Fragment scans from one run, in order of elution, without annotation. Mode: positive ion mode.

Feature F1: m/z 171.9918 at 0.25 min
84.960 (100), 88.953 (50), 98.975 (28), 102.970 (20), 110.012 (17), 116.986 (24), 119.018 (32), 125.992 (20), 128.023 (49), 129.031 (40), 130.017 (35), 134.996 (22), 137.028 (23), 157.010 (28)

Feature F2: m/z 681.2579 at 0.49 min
275.110 (100), 276.113 (12), 363.128 (3), 429.134 (15)

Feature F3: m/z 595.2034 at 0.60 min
52.063 (4), 83.103 (4), 175.036 (19), 314.120 (6), 341.122 (6), 433.147 (34), 552.273 (5), 595.200 (100)

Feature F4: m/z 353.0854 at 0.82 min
85.029 (14), 97.028 (13), 111.080 (14), 112.084 (10), 121.064 (7), 129.092 (7), 134.964 (6), 161.074 (7), 172.104 (7), 192.038 (13), 353.084 (100)

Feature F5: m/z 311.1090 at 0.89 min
71.086 (3), 84.960 (5), 97.028 (4), 101.059 (3), 107.049 (7), 124.037 (3), 137.059 (4), 156.012 (6), 205.047 (7), 236.065 (7), 243.053 (5), 280.116 (5), 288.926 (4), 311.109 (100)

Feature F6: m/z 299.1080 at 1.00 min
170.057 (100), 171.061 (12), 299.109 (68)

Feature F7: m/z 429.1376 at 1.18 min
137.060 (33), 138.063 (3), 140.068 (13), 147.044 (3), 161.060 (8), 162.067 (3), 169.086 (3), 203.070 (11), 221.081 (7), 233.080 (3), 251.089 (16), 267.083 (2), 297.109 (2), 429.137 (100)

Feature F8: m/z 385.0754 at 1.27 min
98.975 (18), 140.068 (10), 143.002 (7), 158.996 (7), 177.007 (7), 195.033 (8), 219.017 (40), 237.025 (32), 237.046 (11), 279.053 (11), 339.075 (100), 340.077 (18), 357.086 (52), 358.089 (8)

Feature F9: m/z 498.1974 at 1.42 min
97.028 (10), 137.060 (100), 138.063 (11), 140.068 (19), 149.059 (10), 151.076 (3), 155.070 (4), 273.111 (20)

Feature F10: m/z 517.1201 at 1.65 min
131.049 (6), 137.060 (15), 140.068 (31), 158.997 (5), 163.076 (13), 193.083 (5), 219.017 (33), 237.026 (13), 237.046 (7), 339.075 (76), 340.080 (13), 357.084 (35), 471.117 (100), 472.121 (29)

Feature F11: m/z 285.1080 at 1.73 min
137.059 (5), 149.060 (6), 151.039 (5), 161.060 (26), 167.070 (5), 193.064 (7), 217.039 (9), 221.058 (16), 222.064 (5), 225.091 (47), 226.094 (9), 253.085 (100), 254.089 (21), 285.110 (50)

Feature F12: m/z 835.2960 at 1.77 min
161.060 (5), 205.047 (38), 206.050 (4), 232.070 (3), 233.078 (3), 266.076 (9), 395.131 (46), 396.134 (6), 463.157 (100), 464.161 (18)

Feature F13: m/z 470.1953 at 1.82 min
74.097 (4), 137.060 (4), 140.068 (100), 141.072 (6), 153.018 (18), 155.070 (8), 163.039 (7), 169.086 (19), 170.089 (4), 197.080 (4), 211.096 (7), 229.107 (4)

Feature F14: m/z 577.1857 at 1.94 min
140.068 (24), 141.072 (3), 165.054 (5), 207.063 (8), 232.071 (17), 233.077 (6), 393.115 (100), 394.119 (21), 577.187 (9)

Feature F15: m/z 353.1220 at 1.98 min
97.028 (4), 151.039 (3), 165.054 (7), 193.083 (100), 194.087 (13), 335.111 (4), 353.121 (96)

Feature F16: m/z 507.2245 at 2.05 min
137.060 (3), 140.068 (4), 167.070 (4), 205.047 (59), 206.051 (7), 251.089 (5), 279.120 (100), 280.123 (17), 475.158 (6)

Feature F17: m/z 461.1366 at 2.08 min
124.039 (41), 145.028 (15), 151.075 (6), 161.059 (5), 167.070 (5), 177.055 (83), 205.047 (100), 206.051 (11), 266.076 (23), 267.083 (27), 268.087 (4), 321.096 (4), 425.105 (6), 461.137 (64)

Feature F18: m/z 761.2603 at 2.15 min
151.039 (18), 161.060 (25), 163.039 (4), 165.055 (7), 187.076 (3), 193.086 (19), 205.047 (30), 219.063 (9), 249.112 (100), 373.125 (20), 411.127 (33), 412.130 (7)

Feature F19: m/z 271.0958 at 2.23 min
91.054 (12), 119.049 (17), 121.065 (10), 153.070 (17), 155.086 (14), 165.070 (48), 183.080 (48), 184.084 (10), 193.064 (20), 211.075 (54), 212.080 (12), 221.060 (19), 239.070 (14), 271.094 (100)

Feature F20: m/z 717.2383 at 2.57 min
121.065 (3), 137.060 (6), 151.039 (5), 163.039 (5), 175.036 (6), 205.047 (100), 206.051 (12), 279.084 (10), 325.104 (13), 326.109 (3), 399.144 (3), 415.135 (4), 492.156 (4), 717.243 (4)

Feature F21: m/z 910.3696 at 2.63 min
121.065 (16), 137.060 (100), 138.063 (6), 161.060 (11), 167.070 (15), 173.060 (10), 193.085 (7), 205.086 (14), 217.086 (15), 285.111 (9), 297.112 (7), 315.122 (6), 321.112 (6), 353.139 (21)

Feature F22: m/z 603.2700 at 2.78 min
227.059 (19), 245.069 (98), 246.073 (9), 263.080 (48), 264.083 (5), 415.164 (100), 416.167 (19)

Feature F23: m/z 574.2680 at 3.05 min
121.065 (81), 137.060 (100), 151.039 (34), 151.075 (39), 161.060 (49), 165.055 (32), 175.075 (25), 181.049 (25), 189.091 (51), 207.102 (38), 219.101 (62), 297.111 (29), 329.138 (20), 397.164 (67)

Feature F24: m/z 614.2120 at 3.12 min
137.060 (6), 145.029 (4), 151.039 (4), 161.060 (3), 163.039 (100), 164.042 (9), 167.070 (31), 168.074 (4), 173.060 (8), 177.055 (3), 181.050 (23), 205.050 (3), 223.060 (3), 385.129 (3)

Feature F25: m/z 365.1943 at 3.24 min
81.070 (9), 95.086 (10), 121.065 (31), 169.086 (11), 225.164 (10), 241.159 (11), 243.174 (14), 259.169 (22), 283.169 (10), 289.179 (15), 301.179 (17), 305.173 (11), 347.185 (14), 365.193 (100)

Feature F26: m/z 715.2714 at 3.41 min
121.028 (50), 121.065 (29), 131.049 (46), 137.060 (100), 151.039 (23), 161.060 (30), 163.075 (28), 165.055 (23), 167.070 (27), 175.075 (23), 187.075 (21), 191.070 (15), 365.193 (32), 367.210 (31)

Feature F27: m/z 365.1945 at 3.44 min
107.085 (5), 121.065 (11), 122.068 (5), 213.127 (5), 231.102 (5), 257.190 (7), 267.174 (15), 283.169 (5), 285.184 (8), 301.179 (9), 329.174 (5), 331.190 (13), 347.185 (8), 365.193 (100)

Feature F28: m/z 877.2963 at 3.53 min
121.065 (14), 122.068 (4), 137.060 (10), 151.039 (3), 165.055 (35), 166.058 (9), 167.070 (4), 175.037 (7), 205.047 (100), 206.050 (8), 439.135 (4), 469.147 (4)

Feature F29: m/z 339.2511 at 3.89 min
81.070 (9), 85.065 (14), 93.070 (14), 95.085 (9), 99.080 (8), 105.070 (8), 107.086 (13), 109.101 (9), 121.101 (7), 133.101 (7), 137.060 (8), 167.107 (11), 307.096 (10), 339.250 (100)

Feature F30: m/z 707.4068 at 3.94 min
337.177 (7), 338.180 (3), 355.188 (12), 356.192 (5), 357.203 (15), 358.207 (3), 371.183 (3), 373.199 (4), 374.202 (4), 375.215 (100), 376.218 (20)

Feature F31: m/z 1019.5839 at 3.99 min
137.060 (3), 167.070 (4), 337.177 (45), 338.180 (15), 339.191 (7), 353.172 (4), 355.188 (100), 356.191 (33), 357.203 (21), 358.207 (7), 359.218 (3), 373.199 (7)

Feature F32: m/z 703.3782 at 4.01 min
311.197 (3), 353.173 (9), 355.188 (16), 371.183 (5), 372.188 (3), 373.199 (100), 374.202 (20)

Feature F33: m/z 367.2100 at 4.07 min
107.086 (16), 159.117 (15), 167.107 (14), 171.117 (17), 173.132 (18), 257.190 (19), 269.190 (23), 285.184 (23), 287.199 (30), 303.195 (17), 315.195 (18), 333.205 (20), 349.200 (22), 367.209 (100)

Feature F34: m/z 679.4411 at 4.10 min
137.060 (3), 299.199 (4), 341.266 (17), 342.269 (3), 347.183 (4), 349.199 (21), 350.201 (9), 351.214 (100), 352.218 (19), 353.230 (5)

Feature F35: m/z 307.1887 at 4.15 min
95.085 (17), 107.085 (17), 123.117 (34), 135.117 (26), 147.080 (15), 171.117 (17), 193.122 (19), 211.148 (23), 229.159 (100), 230.162 (19), 247.169 (43), 289.179 (90), 290.182 (20), 307.188 (52)

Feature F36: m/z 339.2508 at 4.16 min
81.070 (10), 93.070 (12), 95.086 (12), 99.080 (8), 105.070 (14), 107.049 (6), 107.086 (10), 109.101 (8), 121.101 (7), 123.080 (10), 133.101 (8), 151.075 (8), 151.112 (6), 339.251 (100)

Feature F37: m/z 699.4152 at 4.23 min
297.184 (18), 299.200 (8), 317.211 (19), 331.190 (18), 333.204 (12), 347.185 (17), 349.199 (17), 350.202 (10), 351.214 (100), 352.217 (23), 353.173 (13), 353.230 (49), 354.232 (9), 371.183 (9)

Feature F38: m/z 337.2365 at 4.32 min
81.070 (45), 85.065 (39), 95.085 (41), 107.085 (42), 123.117 (50), 161.133 (39), 173.133 (59), 187.148 (97), 189.127 (36), 215.143 (80), 273.221 (48), 301.215 (100), 319.226 (44), 337.235 (62)

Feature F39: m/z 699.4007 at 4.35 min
137.060 (17), 167.106 (13), 315.195 (12), 333.204 (63), 334.205 (13), 335.219 (10), 347.182 (17), 349.199 (73), 350.201 (19), 351.214 (37), 355.188 (17), 373.198 (30), 389.193 (100), 390.199 (22)

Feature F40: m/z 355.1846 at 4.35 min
81.070 (11), 93.070 (10), 95.086 (9), 99.080 (8), 105.070 (8), 107.085 (12), 109.101 (15), 119.086 (8), 121.101 (11), 123.080 (7), 125.096 (9), 133.101 (8), 321.205 (8), 355.188 (100)

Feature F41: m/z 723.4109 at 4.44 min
319.225 (4), 323.198 (6), 337.140 (4), 341.209 (6), 353.171 (7), 355.151 (10), 357.201 (4), 359.219 (53), 360.223 (11), 373.199 (8), 387.176 (100), 388.180 (21), 389.232 (26), 390.236 (7)

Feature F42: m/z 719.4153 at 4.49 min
269.189 (3), 317.211 (3), 355.189 (6), 357.204 (16), 358.206 (5), 369.204 (100), 370.207 (26), 371.182 (3), 373.199 (95), 374.202 (19)

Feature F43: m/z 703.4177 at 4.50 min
357.204 (100), 358.207 (20), 369.203 (16), 370.207 (4)

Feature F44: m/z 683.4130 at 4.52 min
221.115 (8), 269.190 (7), 315.195 (27), 333.203 (100), 334.207 (15), 335.220 (12), 349.199 (75), 350.202 (18), 351.214 (63), 352.217 (12), 355.187 (15), 357.204 (31), 373.198 (29), 374.202 (7)

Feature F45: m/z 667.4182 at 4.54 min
81.070 (3), 137.060 (4), 315.195 (3), 333.203 (100), 334.207 (35), 335.217 (16), 336.222 (3), 337.234 (8), 351.215 (8), 355.187 (9), 356.190 (7), 357.203 (41), 358.206 (9)

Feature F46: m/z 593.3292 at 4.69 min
67.055 (44), 81.070 (33), 91.054 (31), 95.086 (41), 107.086 (33), 109.101 (43), 119.085 (30), 125.096 (42), 131.085 (31), 227.127 (40), 299.199 (45), 315.195 (47), 333.207 (32), 593.330 (100)

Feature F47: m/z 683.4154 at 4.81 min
147.080 (6), 187.112 (4), 299.200 (67), 300.203 (18), 315.195 (14), 316.198 (4), 333.204 (5), 335.219 (100), 336.222 (19), 349.198 (3), 357.203 (5)

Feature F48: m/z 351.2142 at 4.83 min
93.070 (39), 95.085 (25), 107.085 (36), 133.101 (26), 147.117 (30), 159.117 (24), 191.104 (30), 197.132 (27), 253.195 (97), 271.205 (72), 277.140 (54), 299.200 (100), 317.211 (25), 351.214 (80)

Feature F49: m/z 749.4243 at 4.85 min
145.028 (3), 177.054 (10), 335.219 (3), 437.193 (100), 438.196 (25)

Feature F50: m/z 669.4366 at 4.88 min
107.086 (4), 121.065 (11), 147.044 (9), 161.060 (4), 217.081 (5), 297.184 (4), 313.179 (8), 329.174 (24), 330.177 (6), 335.219 (76), 336.222 (17), 339.193 (6), 357.202 (100), 358.205 (18)

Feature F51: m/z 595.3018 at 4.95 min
67.055 (18), 81.070 (20), 83.086 (20), 95.085 (26), 107.086 (20), 109.101 (36), 125.096 (28), 133.101 (20), 149.096 (19), 195.099 (22), 227.127 (19), 299.200 (19), 407.203 (22), 595.305 (100)

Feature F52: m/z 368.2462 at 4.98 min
59.061 (81), 67.055 (55), 81.070 (87), 93.070 (76), 95.086 (93), 107.085 (89), 109.101 (77), 121.101 (63), 133.101 (61), 257.190 (94), 275.200 (93), 277.180 (96), 321.206 (100), 368.248 (56)

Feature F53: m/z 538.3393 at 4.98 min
67.055 (79), 81.070 (76), 93.070 (64), 95.086 (95), 105.070 (55), 107.086 (99), 109.101 (100), 121.101 (61), 125.096 (81), 133.101 (69), 145.086 (75), 177.055 (65), 315.195 (65), 333.206 (70)

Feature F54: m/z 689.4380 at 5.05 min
95.086 (3), 321.182 (53), 322.186 (10), 323.198 (10), 339.193 (39), 340.197 (9), 355.225 (9), 373.199 (4), 373.235 (100), 374.239 (19)

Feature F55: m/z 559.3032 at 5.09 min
67.055 (72), 81.070 (92), 83.086 (63), 91.054 (85), 93.070 (71), 95.086 (95), 105.070 (60), 107.086 (62), 109.101 (100), 121.101 (70), 125.096 (68), 133.101 (58), 213.112 (71), 293.211 (67)

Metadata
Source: Mus musculus
Mass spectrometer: Q Exactive
Preparation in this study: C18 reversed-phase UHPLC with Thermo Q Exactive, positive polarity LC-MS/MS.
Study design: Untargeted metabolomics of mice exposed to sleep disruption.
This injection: method: C18 reversed-phase UHPLC, positive mode, Q Exactive; strain: C57BL/6N; treatment: sleep disruption (group not specified)
Data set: ONR MouseStudy
Repository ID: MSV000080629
